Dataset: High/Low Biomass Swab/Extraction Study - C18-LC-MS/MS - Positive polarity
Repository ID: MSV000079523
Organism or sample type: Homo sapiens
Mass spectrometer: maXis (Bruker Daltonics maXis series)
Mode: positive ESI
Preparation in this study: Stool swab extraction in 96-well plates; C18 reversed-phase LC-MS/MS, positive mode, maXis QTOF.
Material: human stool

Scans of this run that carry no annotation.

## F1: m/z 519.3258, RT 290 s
[95.085 7] [127.111 15] [139.113 8] [156.086 8]
[165.093 9] [191.107 8] [219.145 8] [223.100 8]
[228.134 10] [229.094 8] [239.111 8] [245.136 8]
[254.130 8] [267.178 8] [282.216 7] [311.253 8]
[318.186 8] [327.241 8] [337.195 7] [365.190 8]
[389.161 8] [398.167 9] [399.239 7] [416.268 7]
[427.305 8] [462.179 8] [466.888 9] [467.313 9]
[480.266 10] [481.289 8] [500.288 9] [501.319 14]
[503.285 11] [517.280 22] [517.321 25] [519.322 100]

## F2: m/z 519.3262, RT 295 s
[92.014 6] [123.080 6] [141.089 7] [153.041 7]
[155.117 8] [157.126 7] [169.089 7] [171.101 6]
[183.031 7] [184.071 8] [191.146 9] [227.124 9]
[271.136 8] [271.173 7] [277.122 6] [283.168 7]
[284.114 9] [292.186 7] [301.123 8] [311.226 7]
[313.104 7] [319.067 6] [333.205 7] [351.267 7]
[364.187 7] [399.213 7] [401.753 6] [403.200 11]
[476.318 7] [498.287 13] [501.277 9] [501.328 7]
[502.327 7] [517.277 21] [517.317 30] [519.327 100]

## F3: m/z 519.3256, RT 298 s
[87.046 8] [131.083 8] [143.092 8] [157.092 9]
[171.104 10] [183.136 13] [184.071 13] [189.109 8]
[201.127 8] [220.926 9] [291.185 13] [293.149 12]
[295.122 8] [300.206 10] [307.072 8] [319.192 15]
[322.150 8] [340.075 10] [340.702 8] [347.722 9]
[363.214 10] [364.708 9] [377.202 10] [395.265 11]
[422.302 9] [432.194 8] [459.267 8] [481.304 8]
[500.304 11] [501.300 9] [503.334 13] [509.113 9]
[516.291 10] [517.310 21] [517.374 8] [519.328 100]

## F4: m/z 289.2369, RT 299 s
[95.085 30] [97.103 33] [111.086 33] [135.118 55]
[137.101 30] [155.008 34] [161.119 37] [163.068 37]
[176.068 34] [179.141 67] [182.078 38] [185.089 40]
[188.030 34] [198.090 41] [211.172 29] [217.193 100]
[218.092 30] [220.108 33] [225.124 32] [231.169 31]
[233.187 32] [243.178 30] [244.164 30] [246.159 32]
[247.027 57] [250.083 32] [252.202 36] [253.263 37]
[254.961 32] [255.200 30] [263.069 37] [267.139 43]
[268.114 43] [270.097 40] [271.147 38] [271.228 83]

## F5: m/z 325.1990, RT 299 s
[109.024 32] [109.063 29] [125.094 32] [129.054 31]
[147.118 29] [151.080 38] [169.130 36] [173.151 46]
[179.107 30] [183.098 32] [193.141 30] [195.108 30]
[204.087 39] [207.100 31] [221.189 32] [227.181 33]
[241.070 31] [245.194 46] [255.174 30] [261.184 50]
[265.146 35] [266.139 31] [273.185 40] [275.139 33]
[276.173 39] [288.162 32] [290.177 31] [291.193 100]
[296.093 32] [306.201 48] [307.128 36] [307.188 55]
[307.248 51] [309.210 60] [314.199 35] [323.143 31]

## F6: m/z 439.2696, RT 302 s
[83.051 37] [95.086 28] [105.033 27] [132.080 26]
[139.108 25] [151.113 26] [153.090 44] [160.124 27]
[161.134 31] [179.109 33] [193.124 27] [195.099 36]
[227.113 28] [228.165 26] [253.183 28] [269.126 27]
[275.078 25] [282.135 31] [296.969 26] [309.666 32]
[323.144 37] [325.207 26] [341.189 30] [342.197 28]
[353.173 30] [354.178 26] [365.216 28] [366.737 28]
[381.313 26] [389.216 39] [396.684 32] [421.260 30]
[423.327 28] [437.205 27] [437.261 50] [439.267 100]

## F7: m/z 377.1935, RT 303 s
[99.079 18] [110.087 18] [125.087 17] [144.117 18]
[159.116 18] [163.076 20] [181.089 22] [184.036 19]
[184.133 21] [185.092 18] [191.115 18] [197.079 18]
[207.172 18] [209.141 23] [246.228 19] [259.166 18]
[262.104 17] [275.202 19] [277.118 21] [280.155 19]
[293.209 24] [294.221 20] [296.141 19] [301.229 18]
[303.198 19] [313.164 20] [319.209 21] [323.783 17]
[333.293 19] [337.093 18] [357.206 18] [362.225 19]
[375.177 32] [375.216 27] [375.687 23] [377.196 100]

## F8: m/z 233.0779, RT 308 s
[81.879 11] [83.083 15] [87.046 17] [91.053 12]
[99.079 17] [105.034 16] [113.065 14] [147.112 12]
[149.136 18] [152.950 11] [155.025 12] [155.107 15]
[157.024 12] [160.993 14] [167.038 11] [171.065 15]
[172.097 24] [174.084 23] [178.990 16] [181.046 17]
[183.048 11] [184.071 18] [191.113 20] [192.092 15]
[193.141 13] [199.024 11] [204.164 16] [205.120 18]
[209.117 16] [211.108 16] [215.146 13] [216.130 15]
[220.064 16] [229.067 14] [231.245 11] [233.080 100]

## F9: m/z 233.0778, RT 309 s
[85.063 7] [86.095 13] [87.045 14] [105.034 24]
[133.110 15] [135.083 13] [141.094 9] [159.119 8]
[160.993 10] [163.079 12] [172.098 23] [173.099 15]
[177.056 13] [179.002 17] [179.874 6] [183.083 14]
[188.071 12] [195.013 11] [196.011 10] [200.060 10]
[202.081 14] [203.103 12] [204.090 14] [212.042 8]
[213.121 12] [216.021 13] [216.062 9] [225.053 10]
[233.079 100]

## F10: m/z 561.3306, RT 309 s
[97.098 31] [111.083 42] [157.089 35] [171.102 28]
[175.093 23] [200.085 22] [211.135 24] [213.109 29]
[227.130 25] [231.129 32] [255.125 22] [261.106 57]
[267.188 24] [309.121 23] [319.178 24] [359.238 29]
[363.212 23] [373.222 31] [387.234 46] [391.196 24]
[403.277 28] [415.241 49] [416.228 28] [421.255 30]
[431.289 22] [466.241 23] [475.318 27] [525.314 28]
[527.304 26] [527.341 31] [531.322 25] [540.943 23]
[543.321 72] [544.319 29] [559.318 70] [561.337 100]

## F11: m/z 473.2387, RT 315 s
[97.080 13] [105.032 21] [117.091 61] [123.045 15]
[131.086 22] [145.098 13] [149.025 26] [149.059 55]
[159.117 13] [163.075 100] [173.134 51] [174.131 17]
[189.060 15] [193.085 22] [213.060 14] [233.151 30]
[245.228 13] [261.109 21] [262.113 17] [280.236 17]
[295.117 20] [295.225 14] [341.103 14] [369.138 16]
[370.158 17] [380.837 13] [383.722 14] [386.208 14]
[392.215 15] [409.269 16] [435.237 13] [453.330 14]
[454.247 15] [471.263 19] [471.292 15] [473.239 19]

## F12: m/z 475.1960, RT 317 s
[89.061 15] [117.089 36] [119.088 16] [137.097 19]
[145.110 18] [146.095 16] [149.026 24] [149.059 61]
[150.030 27] [163.075 100] [163.110 26] [164.081 18]
[173.135 25] [184.075 23] [187.114 17] [193.122 15]
[209.160 18] [210.124 16] [221.120 24] [243.149 17]
[261.107 30] [262.118 21] [267.162 18] [269.138 17]
[275.104 18] [341.102 18] [345.241 18] [355.244 18]
[393.658 16] [401.236 20] [449.033 16] [460.365 17]
[472.183 18] [473.242 32] [473.248 20] [473.346 17]

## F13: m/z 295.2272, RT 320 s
[85.063 35] [95.085 29] [107.088 58] [113.101 33]
[118.001 29] [125.094 44] [125.987 30] [135.090 29]
[141.092 34] [147.080 32] [147.123 30] [150.976 36]
[151.109 39] [162.133 31] [163.075 32] [165.124 28]
[177.129 32] [179.003 28] [190.193 31] [194.891 37]
[195.145 31] [221.133 35] [249.214 32] [249.245 28]
[251.208 28] [259.160 29] [261.219 89] [266.136 29]
[274.158 30] [277.213 79] [279.185 39] [279.232 35]
[280.232 29] [287.159 34] [288.250 32] [295.230 100]

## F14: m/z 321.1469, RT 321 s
[93.068 39] [117.075 37] [123.082 37] [125.097 45]
[151.114 35] [153.022 35] [171.102 40] [172.096 43]
[177.130 51] [189.115 35] [190.111 37] [205.117 39]
[209.044 35] [223.989 46] [226.113 47] [227.059 93]
[229.128 46] [231.054 37] [231.139 64] [236.096 52]
[239.062 38] [245.067 54] [245.088 47] [259.168 70]
[263.079 100] [263.131 37] [287.157 37] [290.221 39]
[303.169 36] [303.228 58] [304.198 40] [305.111 40]
[305.177 52] [312.141 42] [319.173 37] [321.148 81]

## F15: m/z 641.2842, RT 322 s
[105.068 12] [137.097 10] [171.105 24] [172.104 12]
[199.147 15] [210.119 11] [226.107 11] [227.058 19]
[227.130 15] [245.071 11] [249.142 14] [255.133 10]
[261.107 17] [263.075 12] [275.193 11] [300.154 11]
[303.117 17] [308.143 12] [347.251 14] [348.189 10]
[352.225 11] [354.869 12] [377.372 13] [453.178 19]
[471.184 19] [486.750 10] [522.240 12] [571.399 10]
[581.266 17] [581.349 14] [582.256 14] [589.303 12]
[636.913 11] [638.341 25] [639.341 21] [641.281 100]

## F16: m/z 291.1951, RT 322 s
[97.102 30] [99.083 23] [113.080 21] [120.082 23]
[121.097 19] [127.081 23] [131.088 20] [135.114 24]
[141.099 27] [145.104 23] [145.123 26] [183.083 53]
[190.133 21] [202.113 25] [210.194 23] [213.095 21]
[214.057 19] [215.181 23] [216.083 33] [218.093 23]
[231.106 20] [232.138 31] [235.086 20] [239.127 29]
[248.126 19] [248.199 24] [249.129 19] [249.226 25]
[251.135 25] [261.119 22] [262.137 24] [268.157 22]
[273.185 28] [274.187 67] [274.254 21] [291.196 100]

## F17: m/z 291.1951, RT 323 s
[93.071 35] [123.118 34] [127.114 27] [135.074 31]
[135.116 33] [137.096 37] [141.092 36] [147.082 35]
[161.094 59] [165.975 36] [172.133 33] [175.088 37]
[178.065 25] [205.103 34] [205.157 27] [209.065 32]
[215.119 37] [227.053 25] [227.187 29] [229.124 31]
[248.206 36] [249.091 27] [251.100 32] [261.151 34]
[268.154 28] [269.138 32] [269.167 45] [271.170 31]
[275.186 25] [276.229 38] [279.068 26] [281.095 28]
[281.155 25] [282.132 30] [289.216 27] [291.193 100]

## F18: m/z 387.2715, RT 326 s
[97.102 5] [98.060 6] [103.908 6] [152.057 5]
[154.933 8] [165.097 8] [171.117 6] [172.953 5]
[173.115 5] [179.141 5] [183.101 5] [184.077 6]
[206.920 5] [213.092 8] [243.128 5] [275.176 4]
[282.142 6] [282.176 4] [290.123 7] [293.175 5]
[293.212 8] [295.191 5] [307.097 5] [313.671 5]
[323.117 11] [332.187 5] [341.134 15] [342.139 5]
[353.305 5] [359.138 9] [364.144 4] [367.255 5]
[369.222 6] [385.201 8] [385.262 5] [387.273 100]

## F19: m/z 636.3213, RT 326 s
[95.081 20] [126.094 22] [131.088 19] [157.098 33]
[167.110 21] [169.085 23] [171.119 44] [199.148 100]
[200.151 30] [209.151 32] [228.132 24] [247.134 22]
[259.167 83] [260.176 26] [262.112 21] [276.190 20]
[294.150 21] [299.087 20] [321.109 34] [321.203 32]
[365.145 39] [369.190 27] [392.168 20] [474.355 25]
[486.232 20] [499.258 26] [504.779 21] [537.228 25]
[559.275 83] [560.284 22] [561.280 22] [585.361 27]
[633.367 37] [633.424 43] [634.413 23] [636.320 50]

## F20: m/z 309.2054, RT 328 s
[80.971 22] [86.972 23] [95.087 30] [100.079 23]
[105.032 23] [111.084 28] [131.001 25] [133.106 30]
[137.094 66] [147.082 23] [149.095 23] [153.847 26]
[155.109 34] [161.098 26] [173.136 23] [175.107 34]
[177.091 27] [179.143 25] [191.072 23] [193.121 40]
[247.203 43] [261.177 24] [263.086 24] [273.181 33]
[275.158 25] [275.203 71] [283.075 25] [288.128 28]
[291.198 56] [292.196 42] [293.178 23] [293.211 67]
[294.218 29] [300.175 26] [307.146 23] [309.203 100]

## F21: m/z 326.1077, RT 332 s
[85.076 4] [97.100 4] [105.033 48] [109.105 7]
[125.056 4] [137.102 5] [149.034 6] [149.060 94]
[149.088 5] [150.065 4] [151.066 4] [152.107 9]
[153.049 4] [153.093 4] [189.999 4] [193.166 4]
[201.044 4] [201.088 4] [207.049 9] [225.062 4]
[226.062 4] [247.156 4] [251.077 6] [265.086 4]
[269.087 4] [285.052 6] [289.192 4] [289.226 7]
[305.062 4] [307.264 8] [309.216 4] [311.078 4]
[312.074 7] [324.288 4] [326.106 100]

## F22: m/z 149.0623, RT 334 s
[105.034 32] [106.037 2] [149.062 100]

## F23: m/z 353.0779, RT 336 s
[105.038 35] [114.091 30] [131.086 33] [139.078 33]
[147.082 40] [151.124 38] [167.066 33] [167.138 31]
[168.075 31] [175.072 42] [179.075 46] [199.147 35]
[205.120 38] [209.782 29] [225.148 67] [229.076 32]
[229.227 33] [239.120 34] [239.142 34] [250.140 38]
[251.195 30] [253.146 33] [277.168 33] [301.071 41]
[305.137 30] [309.268 33] [318.233 34] [320.255 37]
[326.249 29] [333.202 35] [335.285 34] [336.160 31]
[337.248 36] [338.131 31] [351.218 100] [353.080 92]

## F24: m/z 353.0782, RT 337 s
[83.049 16] [99.045 15] [100.081 15] [113.095 22]
[114.094 23] [121.103 18] [136.086 17] [145.099 21]
[149.053 19] [151.112 17] [153.083 15] [160.074 16]
[179.144 20] [181.097 18] [182.087 14] [185.098 17]
[205.134 18] [209.108 13] [221.154 13] [223.169 21]
[230.131 20] [263.121 16] [268.144 18] [269.187 16]
[284.103 16] [285.065 22] [291.231 19] [293.168 18]
[333.224 22] [334.252 18] [335.222 15] [337.245 36]
[351.145 14] [351.211 20] [351.256 16] [353.076 100]

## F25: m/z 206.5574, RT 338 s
[81.036 4] [95.087 4] [100.993 4] [105.034 100]
[106.036 14] [125.987 3] [135.086 5] [149.094 4]
[150.984 4] [159.092 5] [160.991 22] [162.987 5]
[164.121 4] [167.045 4] [176.998 3] [177.045 4]
[179.002 22] [184.190 6] [186.041 12] [186.062 4]
[195.049 65] [195.114 4] [196.049 7] [197.012 29]
[197.045 4] [199.175 5] [204.054 31] [204.093 4]
[205.048 5]

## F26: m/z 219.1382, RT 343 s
[105.034 65] [110.045 11] [111.120 11] [124.018 10]
[129.056 12] [142.055 14] [145.066 14] [151.090 13]
[158.080 18] [160.097 11] [160.989 40] [169.103 17]
[173.119 11] [177.101 11] [178.111 48] [186.040 12]
[187.116 35] [195.050 23] [195.112 23] [196.003 11]
[196.121 100] [197.012 15] [198.133 14] [204.053 12]
[205.126 61] [206.130 12] [208.101 11] [211.111 14]
[215.019 12]

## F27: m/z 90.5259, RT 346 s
[88.021 100] [90.524 48]

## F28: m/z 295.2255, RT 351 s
[81.068 10] [85.067 8] [91.055 9] [93.073 10]
[97.065 9] [121.098 9] [123.120 10] [137.131 8]
[151.116 10] [160.988 13] [161.102 9] [163.076 9]
[163.106 8] [165.088 10] [167.089 11] [172.143 9]
[181.116 9] [195.106 9] [199.172 9] [223.139 9]
[233.223 9] [237.230 9] [243.035 9] [250.112 10]
[252.144 9] [255.231 20] [261.325 12] [273.165 10]
[275.222 9] [276.140 18] [277.178 21] [277.215 16]
[279.221 14] [279.284 11] [288.084 8] [295.222 100]

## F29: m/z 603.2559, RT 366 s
[154.983 3] [167.115 3] [171.122 3] [201.043 3]
[221.139 3] [233.188 3] [239.185 3] [259.092 5]
[260.801 3] [261.110 94] [262.113 14] [262.177 3]
[263.111 5] [268.232 2] [296.193 3] [359.140 3]
[362.133 3] [364.685 3] [365.137 100] [365.204 4]
[366.138 23] [367.140 4] [367.755 3] [368.165 3]
[411.363 3] [425.359 2] [450.234 3] [486.279 3]
[507.293 3] [541.333 2] [565.426 4] [582.305 3]
[585.394 3] [587.384 3] [596.365 3] [601.474 3]

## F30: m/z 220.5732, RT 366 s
[76.050 11] [105.034 100] [106.035 22] [130.979 12]
[132.975 10] [150.990 13] [160.996 39] [161.994 13]
[162.987 18] [168.999 11] [179.000 39] [179.043 21]
[179.117 8] [180.005 11] [191.014 12] [197.013 35]
[197.040 12] [209.064 34] [209.154 4] [210.828 6]
[215.026 36] [215.055 7] [216.027 7] [218.066 16]

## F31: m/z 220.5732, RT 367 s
[83.049 18] [98.121 12] [105.034 84] [106.034 19]
[118.088 11] [132.977 33] [139.010 15] [160.993 38]
[161.996 9] [178.073 11] [178.092 10] [179.001 73]
[179.043 15] [180.010 12] [196.126 11] [197.012 35]
[198.010 11] [200.060 17] [203.151 11] [209.066 100]
[215.021 29] [218.075 20]

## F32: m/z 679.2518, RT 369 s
[95.046 2] [111.041 2] [125.097 3] [137.099 2]
[202.115 3] [227.119 2] [243.143 2] [270.160 2]
[277.086 3] [277.220 3] [293.176 3] [315.166 2]
[327.186 2] [335.158 2] [335.218 4] [337.107 100]
[337.168 2] [337.197 2] [338.109 24] [347.700 2]
[354.210 2] [365.136 85] [365.202 3] [366.142 13]
[367.321 3] [381.695 2] [390.214 2] [411.207 4]
[441.214 3] [455.281 2] [471.225 2] [497.782 2]
[541.795 2] [677.353 5] [677.418 3] [677.457 2]

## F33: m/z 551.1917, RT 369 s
[77.036 4] [79.885 3] [105.032 16] [114.839 3]
[123.081 3] [148.990 5] [149.061 100] [150.064 12]
[163.076 3] [164.116 3] [168.119 3] [171.105 3]
[175.079 5] [177.096 3] [189.115 3] [191.820 3]
[193.087 45] [209.180 3] [221.047 3] [227.125 3]
[255.226 3] [269.181 4] [277.103 3] [285.123 3]
[291.109 4] [321.117 3] [322.154 3] [323.676 3]
[341.102 15] [351.208 3] [355.203 4] [429.112 3]
[501.190 3] [516.298 5] [548.356 8] [549.342 6]

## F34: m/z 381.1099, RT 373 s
[95.084 17] [99.045 14] [105.034 29] [125.047 12]
[127.110 14] [128.118 14] [133.099 13] [137.134 17]
[155.092 13] [161.129 20] [163.079 10] [173.140 15]
[183.142 15] [189.930 13] [197.121 17] [208.103 17]
[221.160 15] [224.117 18] [233.184 10] [235.119 19]
[247.253 17] [271.151 9] [279.105 14] [283.286 12]
[313.794 18] [339.698 14] [347.288 14] [348.286 15]
[349.076 17] [362.259 12] [364.303 13] [365.312 12]
[366.270 10] [366.358 10] [379.256 12] [381.109 100]

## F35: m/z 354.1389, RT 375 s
[77.003 6] [99.087 8] [105.034 71] [106.038 6]
[109.105 9] [123.043 6] [135.123 6] [163.075 100]
[164.078 14] [168.147 5] [177.088 8] [199.043 6]
[200.046 6] [244.083 7] [250.178 5] [253.098 5]
[257.090 6] [263.090 7] [263.244 7] [267.044 13]
[268.060 6] [268.206 5] [287.054 6] [288.756 9]
[293.120 21] [294.120 11] [303.077 11] [305.072 5]
[317.255 6] [332.310 10] [333.852 7] [338.281 6]
[354.136 52]

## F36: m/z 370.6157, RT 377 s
[93.071 4] [99.080 8] [103.991 6] [105.034 100]
[105.070 6] [106.038 5] [109.069 7] [149.165 5]
[155.112 5] [163.076 89] [164.078 11] [185.100 5]
[194.975 4] [203.185 5] [206.978 5] [209.022 5]
[212.981 5] [224.010 5] [231.106 4] [235.007 5]
[249.220 4] [253.015 11] [257.224 4] [279.239 6]
[293.034 8] [298.991 5] [307.107 5] [309.094 15]
[310.094 6] [311.054 10] [312.057 4] [317.018 8]
[327.190 5] [352.256 4] [353.273 13] [357.078 8]

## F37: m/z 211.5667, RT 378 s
[93.070 20] [96.994 29] [105.032 100] [106.036 25]
[109.063 25] [119.084 23] [121.101 17] [123.103 9]
[149.059 65] [149.185 8] [151.080 40] [160.986 60]
[161.026 23] [163.075 33] [164.978 16] [165.812 15]
[167.133 29] [175.154 31] [178.999 70] [179.197 6]
[193.020 14] [195.125 20] [197.015 60] [200.893 20]
[209.064 33] [209.117 40]

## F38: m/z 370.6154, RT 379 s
[77.038 5] [105.034 77] [106.039 8] [107.086 9]
[139.075 5] [163.076 100] [163.151 6] [164.078 28]
[173.136 5] [179.107 6] [190.991 6] [191.015 12]
[197.127 6] [199.043 5] [209.108 6] [228.096 5]
[245.230 6] [254.017 6] [259.006 7] [260.006 6]
[279.105 6] [293.040 11] [298.996 5] [299.273 6]
[307.253 6] [308.090 6] [309.095 7] [312.061 11]
[317.007 5] [327.205 7] [335.290 13] [337.302 5]
[354.330 8] [357.047 8] [368.144 15] [368.377 7]

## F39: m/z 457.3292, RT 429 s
[93.075 50] [107.087 41] [109.063 43] [109.100 41]
[114.093 60] [121.069 46] [121.102 42] [135.044 94]
[151.148 61] [163.076 56] [189.172 42] [189.196 47]
[191.074 49] [193.190 43] [198.114 53] [205.128 42]
[219.174 44] [221.088 56] [235.171 46] [249.141 66]
[259.108 44] [271.167 62] [271.265 72] [275.215 54]
[275.270 100] [276.173 45] [285.253 42] [305.294 77]
[383.329 42] [411.325 76] [422.347 42] [429.332 63]
[430.328 56] [439.311 53] [441.342 59] [455.326 69]

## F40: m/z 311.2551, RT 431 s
[95.085 7] [107.086 7] [109.100 8] [111.080 7]
[111.118 8] [112.086 7] [125.132 8] [127.119 11]
[133.092 10] [141.092 9] [145.099 9] [147.113 8]
[147.183 9] [151.146 9] [154.091 8] [163.152 9]
[165.157 7] [167.143 7] [171.146 9] [185.152 8]
[197.099 7] [205.197 7] [209.186 8] [219.209 10]
[268.098 10] [270.147 7] [271.265 8] [275.267 10]
[282.219 8] [285.173 9] [288.108 7] [290.160 7]
[293.260 13] [293.282 12] [295.269 8] [311.256 100]
